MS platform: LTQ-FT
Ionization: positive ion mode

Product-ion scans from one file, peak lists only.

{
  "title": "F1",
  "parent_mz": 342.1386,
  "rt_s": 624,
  "masses": [143.974,161.978],
  "heights": [2,100]
}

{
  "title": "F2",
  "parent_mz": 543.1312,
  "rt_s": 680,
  "masses": [283.012,363.202,381.140,385.115,397.133,402.145,410.057,445.142,483.128,525.174],
  "heights": [25,79,100,2,2,5,3,3,3,12]
}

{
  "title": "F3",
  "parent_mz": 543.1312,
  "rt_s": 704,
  "masses": [261.046,363.099,381.094,525.148],
  "heights": [2,35,100,2]
}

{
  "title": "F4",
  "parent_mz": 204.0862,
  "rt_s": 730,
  "masses": [95.953,96.923,113.945,125.911,137.944,144.006,144.979,150.045,156.016,157.983,162.046,167.989,186.011],
  "heights": [15,3,72,21,20,8,3,8,24,73,2,100,42]
}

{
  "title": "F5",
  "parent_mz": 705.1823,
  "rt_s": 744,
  "masses": [362.152,363.185,381.196,525.268,533.282,543.204],
  "heights": [4,6,9,28,21,100]
}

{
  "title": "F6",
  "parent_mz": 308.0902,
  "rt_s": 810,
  "masses": [161.964,162.916,163.949,178.947,180.023,180.970,233.004,234.092,235.117,291.114,292.196],
  "heights": [9,7,22,35,39,100,4,8,22,5,10]
}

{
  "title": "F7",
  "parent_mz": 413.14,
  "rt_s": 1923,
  "masses": [267.971,281.090,395.270],
  "heights": [3,100,3]
}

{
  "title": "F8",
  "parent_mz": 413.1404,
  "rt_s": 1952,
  "masses": [268.113,281.103,294.148,395.070],
  "heights": [3,100,4,5]
}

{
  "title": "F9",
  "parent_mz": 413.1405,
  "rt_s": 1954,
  "masses": [268.169,281.097],
  "heights": [4,100]
}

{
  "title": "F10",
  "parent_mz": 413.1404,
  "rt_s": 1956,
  "masses": [268.160,281.091],
  "heights": [4,100]
}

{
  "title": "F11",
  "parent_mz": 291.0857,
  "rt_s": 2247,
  "masses": [122.908,139.028,146.957,151.050,165.026,273.047],
  "heights": [100,91,7,29,70,56]
}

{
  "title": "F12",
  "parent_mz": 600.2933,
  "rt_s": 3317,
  "masses": [275.299,293.226,308.064,368.230,453.323,471.239,582.372],
  "heights": [4,6,4,9,3,100,15]
}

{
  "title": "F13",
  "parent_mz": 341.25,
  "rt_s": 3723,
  "masses": [151.109,201.021,221.172,225.264,245.236,294.094,295.321,323.231],
  "heights": [3,3,3,2,2,3,3,100]
}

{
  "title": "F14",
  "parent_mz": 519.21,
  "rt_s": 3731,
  "masses": [225.201,229.056,239.270,305.253,309.054,315.238,339.309,348.060,353.270,355.437,386.000,393.463,396.872,398.200,405.759,413.034,415.908,421.397,429.372,431.391,440.026,441.220,457.399,460.232,461.324,463.061,471.039,477.690,481.812,483.957,487.699,501.188,502.518,511.482],
  "heights": [29,2,3,5,3,25,15,23,2,7,3,5,9,11,20,7,13,7,23,4,5,16,24,10,3,11,16,4,10,23,14,100,8,7]
}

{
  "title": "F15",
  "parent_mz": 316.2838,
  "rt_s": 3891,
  "masses": [245.273,262.283,263.319,267.187,280.278,298.283,299.158],
  "heights": [4,4,4,3,62,100,3]
}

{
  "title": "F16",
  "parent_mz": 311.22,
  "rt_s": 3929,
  "masses": [197.022,247.298,251.046,253.102,265.110,267.049,275.241,281.257,283.012,293.214],
  "heights": [2,4,5,3,5,5,18,3,7,100]
}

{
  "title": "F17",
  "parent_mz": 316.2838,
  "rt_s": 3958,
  "masses": [239.013,245.254,262.331,263.228,280.274,298.278],
  "heights": [2,3,4,2,57,100]
}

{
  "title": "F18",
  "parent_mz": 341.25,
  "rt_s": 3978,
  "masses": [121.011,245.289,247.220,287.344,294.990,305.197,309.706,323.234,332.983],
  "heights": [2,2,5,2,2,6,2,100,2]
}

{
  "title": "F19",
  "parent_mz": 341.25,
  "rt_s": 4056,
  "masses": [135.083,173.060,223.089,247.295,294.872,299.195,305.335,323.231],
  "heights": [3,2,3,6,2,2,3,100]
}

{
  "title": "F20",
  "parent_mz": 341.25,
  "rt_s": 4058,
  "masses": [147.002,149.060,161.010,175.099,203.211,245.067,247.268,281.190,305.381,313.389,323.233],
  "heights": [2,3,3,6,2,2,6,2,3,4,100]
}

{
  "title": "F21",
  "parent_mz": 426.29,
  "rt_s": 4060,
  "masses": [134.949,181.100,185.018,210.004,225.106,255.856,262.263,266.237,279.027,281.106,284.178,297.301,308.373,313.322,328.316,333.705,336.063,341.399,343.165,357.194,364.176,366.319,368.109,376.970,380.279,380.909,382.280,390.468,395.445,407.265,408.265,409.182,410.316,414.118,416.878,417.835],
  "heights": [7,4,8,7,7,15,5,9,3,18,3,16,4,10,13,5,43,6,6,12,4,7,4,16,4,8,32,6,8,14,100,28,6,8,8,13]
}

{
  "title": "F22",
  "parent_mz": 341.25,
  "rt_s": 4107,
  "masses": [177.081,247.137,283.227,305.220,323.241],
  "heights": [2,4,2,3,100]
}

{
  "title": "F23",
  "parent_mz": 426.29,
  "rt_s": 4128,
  "masses": [167.060,183.120,197.163,206.180,212.127,228.069,250.057,263.317,267.023,269.937,273.291,294.223,301.280,305.184,312.181,332.187,336.255,337.096,348.013,362.424,366.190,367.712,372.116,373.175,380.375,385.116,390.211,391.060,398.366,408.267,409.279,409.945,410.875,415.714,421.505],
  "heights": [8,10,7,8,7,4,9,13,5,2,3,10,3,3,3,6,2,12,5,8,4,4,7,7,8,14,10,15,7,100,28,6,4,6,8]
}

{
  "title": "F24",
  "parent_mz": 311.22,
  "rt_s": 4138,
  "masses": [195.083,197.180,211.256,239.042,251.001,253.079,270.149,275.148,283.279,293.205],
  "heights": [3,3,3,3,6,3,3,12,4,100]
}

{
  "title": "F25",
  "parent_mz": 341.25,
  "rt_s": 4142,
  "masses": [120.951,135.023,189.130,223.107,247.269,259.125,299.230,305.139,323.229],
  "heights": [3,3,3,3,4,2,2,3,100]
}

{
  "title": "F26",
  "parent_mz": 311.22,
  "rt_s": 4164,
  "masses": [135.066,225.188,239.024,251.151,253.197,265.121,274.700,275.324,283.164,293.218],
  "heights": [3,2,2,2,6,5,4,17,3,100]
}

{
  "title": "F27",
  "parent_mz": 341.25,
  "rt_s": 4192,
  "masses": [135.005,223.226,231.206,323.241],
  "heights": [4,4,3,100]
}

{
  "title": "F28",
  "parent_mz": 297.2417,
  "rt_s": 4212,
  "masses": [181.041,183.083,197.020,233.100,239.272,253.155,261.213,279.228],
  "heights": [3,4,2,4,7,4,12,100]
}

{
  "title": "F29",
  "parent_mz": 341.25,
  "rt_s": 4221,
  "masses": [134.964,149.107,247.201,305.276,323.247],
  "heights": [2,3,3,3,100]
}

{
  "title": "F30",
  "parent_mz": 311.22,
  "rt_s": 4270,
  "masses": [197.184,211.111,251.166,265.156,270.217,275.205,283.301,293.208],
  "heights": [3,3,5,2,2,10,4,100]
}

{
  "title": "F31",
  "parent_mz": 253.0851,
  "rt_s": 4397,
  "masses": [103.873,128.973,150.963,152.037,153.147,167.979,170.122,179.146,207.109,225.020,226.182,239.172,240.073,251.085],
  "heights": [4,14,100,84,4,6,5,3,3,9,9,24,9,5]
}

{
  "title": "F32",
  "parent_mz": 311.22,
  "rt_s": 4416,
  "masses": [209.248,251.071,253.317,275.145,283.221,293.206],
  "heights": [2,5,4,15,6,100]
}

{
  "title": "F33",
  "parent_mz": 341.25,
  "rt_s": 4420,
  "masses": [149.121,187.145,217.227,223.165,247.161,323.238],
  "heights": [3,3,2,3,5,100]
}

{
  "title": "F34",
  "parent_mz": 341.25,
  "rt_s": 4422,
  "masses": [161.042,223.144,231.209,247.219,257.232,299.256,305.335,323.248],
  "heights": [2,2,4,4,3,3,3,100]
}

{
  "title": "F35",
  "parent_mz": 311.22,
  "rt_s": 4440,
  "masses": [197.238,247.297,251.211,253.232,275.152,283.296,293.212],
  "heights": [3,2,3,5,13,3,100]
}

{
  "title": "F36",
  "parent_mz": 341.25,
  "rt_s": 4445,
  "masses": [120.977,210.944,247.288,305.268,323.242],
  "heights": [2,2,6,2,100]
}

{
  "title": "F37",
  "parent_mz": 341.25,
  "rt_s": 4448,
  "masses": [299.253,323.248],
  "heights": [3,100]
}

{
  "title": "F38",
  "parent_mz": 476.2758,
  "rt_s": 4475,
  "masses": [335.296,458.218],
  "heights": [100,6]
}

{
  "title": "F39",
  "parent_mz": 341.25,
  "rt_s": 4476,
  "masses": [135.104,211.113,247.287,295.084,299.258,305.269,323.248],
  "heights": [4,2,6,2,2,3,100]
}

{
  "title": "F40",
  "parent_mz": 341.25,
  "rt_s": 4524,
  "masses": [123.092,135.166,210.962,251.193,305.292,323.236],
  "heights": [2,3,3,5,5,100]
}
